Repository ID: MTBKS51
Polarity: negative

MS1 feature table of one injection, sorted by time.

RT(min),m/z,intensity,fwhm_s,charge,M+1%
2.22,309.118,5.1e0,4,-,-
2.25,1158.081,4.1e1,5,-,-
2.25,865.000,1.7e1,5,-,-
2.26,1039.156,3.3e1,3,-,-
2.27,1588.152,5.1e1,4,-,-
2.27,176.001,5.1e1,5,-,-
2.27,1517.142,4.6e1,2,-,-
2.27,1626.060,4.5e1,5,-,-
2.27,191.996,4.2e1,4,-,-
2.27,1719.170,4.2e1,3,-,-
2.27,1163.192,3.8e1,5,-,-
2.27,101.024,3.6e1,3,-,-
2.27,632.053,3.5e1,4,-,-
2.27,1918.141,3.4e1,3,-,-
2.27,1920.125,3.3e1,3,-,-
2.27,1385.123,3.3e1,3,2,127
2.27,1611.107,3.1e1,3,1,114
2.27,1222.061,2.2e1,4,-,-
2.27,1255.015,2.1e1,4,-,-
2.27,229.020,1.6e1,3,-,-
2.27,1425.580,4.8e1,3,-,-
2.27,1945.188,4.4e1,3,-,-
2.27,1590.153,4.0e1,3,-,-
2.27,178.981,3.8e1,6,-,-
2.27,1531.134,3.3e1,3,-,-
2.27,849.007,3.0e1,6,-,-
2.27,1518.123,2.8e1,3,-,-
2.27,354.027,2.6e1,4,-,-
2.27,1595.103,2.5e1,5,-,-
2.27,128.929,2.4e1,6,-,-
2.27,1760.117,2.3e1,3,-,-
2.27,119.034,2.0e1,4,-,-
2.27,567.052,1.8e1,3,-,-
2.27,1593.138,1.7e1,3,-,-
2.27,872.960,1.7e1,4,-,-
2.28,1182.052,3.3e1,4,-,-
2.28,1184.060,3.2e1,5,-,-
2.28,646.012,2.6e1,4,-,-
2.28,211.983,2.1e1,3,-,-
2.29,163.059,4.3e1,3,-,-
2.29,794.006,4.1e1,5,-,-
2.29,1157.098,3.7e1,6,-,-
2.29,792.144,3.4e1,5,-,-
2.29,418.049,2.8e1,5,-,-
2.29,388.052,1.8e1,5,-,-
2.29,1220.078,1.4e1,6,-,-
2.31,801.987,4.1e1,4,-,-
2.31,1181.062,3.9e1,5,-,-
2.31,1016.142,3.3e1,4,-,-
2.31,346.819,1.8e1,4,-,-
2.32,787.033,3.0e1,7,-,-
2.33,802.992,3.9e1,5,-,-
2.33,720.043,3.9e1,7,-,-
2.33,555.990,2.7e1,5,-,-
2.33,1018.143,1.3e1,3,-,-
2.33,345.905,4.6e1,4,-,-
2.34,152.894,3.0e1,5,-,-
2.34,414.011,2.5e1,4,-,-
2.34,427.965,1.5e1,4,-,-
2.35,247.840,1.4e1,4,-,-
2.36,645.110,1.1e1,2,-,-
2.37,491.989,9.1e0,4,-,-
2.38,534.057,1.2e1,3,-,-
2.39,875.059,3.1e1,3,-,-
2.41,696.135,2.4e1,5,-,-
2.41,102.947,1.1e1,5,-,-
2.42,246.033,2.3e1,3,-,-
2.42,666.076,5.1e0,4,-,-
2.43,509.049,3.4e1,3,-,-
2.43,344.905,5.1e0,5,-,-
2.44,179.036,4.2e1,3,-,-
2.44,147.046,2.8e1,3,-,-
2.44,385.108,2.1e1,3,-,-
2.44,397.004,5.1e0,3,-,-
2.44,137.008,5.1e1,14,-,-
2.45,504.078,4.4e1,4,-,-
2.45,343.090,3.3e1,2,-,-
2.45,565.048,1.3e1,4,-,-
2.45,103.918,7.1e0,7,-,-
2.45,646.115,6.3e0,5,-,-
2.46,356.988,2.7e1,3,-,-
2.46,259.011,8.4e0,5,-,-
2.47,101.023,2.1e1,2,-,-
2.47,113.023,1.3e1,4,-,-
2.48,181.067,7.6e0,7,-,-
2.49,159.026,5.7e0,3,-,-
2.51,470.949,2.6e1,4,-,-
2.52,466.049,4.5e1,4,-,-
2.52,452.039,2.3e1,4,-,-
2.53,102.947,1.4e1,5,-,-
2.53,644.111,8.1e0,3,-,-
2.54,116.929,2.2e1,4,-,-
2.57,860.088,2.5e1,3,-,-
2.57,226.873,2.3e1,4,-,-
2.58,1280.004,5.0e1,2,-,-
2.58,1272.014,3.1e1,2,-,-
2.58,966.933,2.9e1,3,-,-
2.58,406.918,2.2e1,2,-,-
2.58,1291.003,1.8e1,3,-,-
2.58,536.088,1.2e1,4,-,-
